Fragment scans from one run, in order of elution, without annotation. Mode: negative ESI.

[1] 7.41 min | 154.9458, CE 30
72.991 ... 6
73.028 ... 2
81.898 ... 1
92.049 ... 1
154.946 ... 100

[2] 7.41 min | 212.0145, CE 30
92.049 ... 31
134.027 ... 6
136.042 ... 26
141.000 ... 37
146.096 ... 49
148.112 ... 100
156.011 ... 25
212.013 ... 7

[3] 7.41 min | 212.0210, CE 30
92.049 ... 27
134.027 ... 6
136.042 ... 22
141.000 ... 32
146.096 ... 47
148.112 ... 100
156.011 ... 24
212.025 ... 10

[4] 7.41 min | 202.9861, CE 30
116.114 ... 3
132.981 ... 6
160.975 ... 37
174.991 ... 100
202.986 ... 38

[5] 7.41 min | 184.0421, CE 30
94.979 ... 2
166.031 ... 9
182.008 ... 2
184.042 ... 100

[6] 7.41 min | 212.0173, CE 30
92.049 ... 31
134.027 ... 7
136.042 ... 23
141.000 ... 36
146.096 ... 50
148.112 ... 100
156.011 ... 22

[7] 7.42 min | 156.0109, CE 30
78.971 ... 1
79.979 ... 3
92.049 ... 46
156.011 ... 100

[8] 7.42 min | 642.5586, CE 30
87.023 ... 76
160.070 ... 100
178.214 ... 81
203.177 ... 93
266.925 ... 87

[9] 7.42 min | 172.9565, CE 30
154.946 ... 100
172.956 ... 21

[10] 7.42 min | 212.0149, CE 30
92.049 ... 33
134.027 ... 5
136.042 ... 22
141.000 ... 31
146.096 ... 45
148.112 ... 100
156.011 ... 24
212.013 ... 6

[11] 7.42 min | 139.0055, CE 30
83.866 ... 6
84.180 ... 6
96.959 ... 100
139.005 ... 41

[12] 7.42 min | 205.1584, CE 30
72.199 ... 1
73.679 ... 1
76.738 ... 1
81.059 ... 1
81.412 ... 1
133.125 ... 1
198.599 ... 1
205.158 ... 100

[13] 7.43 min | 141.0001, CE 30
92.437 ... 93
116.112 ... 100

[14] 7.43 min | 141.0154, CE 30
73.353 ... 100
93.018 ... 90
137.968 ... 97

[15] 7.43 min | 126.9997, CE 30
96.507 ... 100
98.459 ... 92
105.431 ... 100
110.773 ... 92

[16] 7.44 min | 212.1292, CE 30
92.049 ... 35
134.027 ... 7
136.042 ... 23
141.000 ... 37
146.096 ... 50
148.112 ... 100
156.011 ... 25

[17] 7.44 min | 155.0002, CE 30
72.991 ... 100
106.011 ... 20
135.930 ... 22

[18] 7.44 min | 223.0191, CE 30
99.077 ... 3
141.015 ... 100
203.186 ... 5

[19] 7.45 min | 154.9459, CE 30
72.991 ... 9
154.946 ... 100

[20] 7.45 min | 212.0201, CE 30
92.049 ... 33
134.027 ... 6
136.042 ... 28
141.000 ... 36
146.096 ... 52
148.112 ... 100
156.011 ... 23

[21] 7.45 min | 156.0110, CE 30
78.972 ... 3
79.979 ... 3
92.049 ... 46
156.011 ... 100

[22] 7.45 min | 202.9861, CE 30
132.980 ... 5
136.950 ... 4
160.975 ... 50
174.991 ... 100
202.985 ... 32

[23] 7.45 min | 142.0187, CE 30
142.040 ... 100

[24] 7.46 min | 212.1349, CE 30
92.049 ... 33
134.027 ... 5
136.042 ... 25
141.000 ... 35
146.096 ... 56
148.112 ... 100
156.011 ... 23

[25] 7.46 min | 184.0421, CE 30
76.969 ... 3
85.913 ... 1
94.979 ... 2
130.946 ... 1
152.054 ... 2
166.031 ... 8
184.042 ... 100

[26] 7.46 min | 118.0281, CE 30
71.476 ... 3
94.290 ... 3
100.470 ... 3
118.028 ... 100

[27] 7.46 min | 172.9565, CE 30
154.946 ... 100
172.956 ... 21

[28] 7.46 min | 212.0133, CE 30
92.049 ... 28
136.042 ... 23
141.000 ... 35
146.096 ... 46
148.112 ... 100
156.011 ... 21

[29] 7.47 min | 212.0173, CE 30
92.049 ... 33
134.027 ... 5
136.042 ... 22
141.000 ... 33
146.096 ... 49
148.112 ... 100
156.011 ... 20
212.014 ... 6

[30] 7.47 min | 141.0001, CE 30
76.216 ... 100
81.397 ... 85
82.785 ... 78
94.973 ... 77
104.731 ... 94
133.830 ... 83

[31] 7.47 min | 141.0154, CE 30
93.221 ... 83
98.955 ... 100
124.306 ... 85
125.632 ... 81
126.758 ... 87

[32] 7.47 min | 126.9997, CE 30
104.745 ... 90
117.721 ... 83
117.732 ... 77
118.859 ... 85
122.767 ... 100

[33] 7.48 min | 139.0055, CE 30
96.958 ... 100
120.827 ... 6
121.373 ... 6
139.006 ... 36

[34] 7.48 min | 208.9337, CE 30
121.021 ... 8
127.000 ... 100
141.016 ... 10
154.946 ... 12
184.168 ... 8

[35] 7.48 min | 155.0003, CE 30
72.991 ... 100
85.350 ... 18
101.443 ... 19

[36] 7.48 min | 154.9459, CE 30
72.991 ... 8
74.889 ... 1
82.944 ... 1
87.007 ... 1
101.095 ... 1
118.980 ... 1
154.946 ... 100

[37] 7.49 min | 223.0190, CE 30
99.005 ... 5
116.971 ... 3
126.978 ... 4
141.015 ... 100
203.185 ... 6

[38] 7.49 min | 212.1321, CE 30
92.049 ... 33
136.042 ... 28
141.000 ... 35
146.096 ... 57
148.112 ... 100
156.011 ... 26

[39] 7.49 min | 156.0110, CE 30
78.972 ... 3
79.980 ... 3
92.049 ... 46
156.011 ... 100

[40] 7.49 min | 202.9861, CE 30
121.028 ... 6
160.976 ... 47
161.919 ... 4
174.991 ... 100
202.986 ... 40

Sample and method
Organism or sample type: Homo sapiens
MS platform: Thermo Q Exactive Plus Orbitrap
Sample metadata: time: time point 3; material: jejunum lumen supernatant; method: CSH, negative mode; factor: Time point 3
Data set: Metabolomics Analysis of Time-Series Gastrointestinal Lumen Samples
Repository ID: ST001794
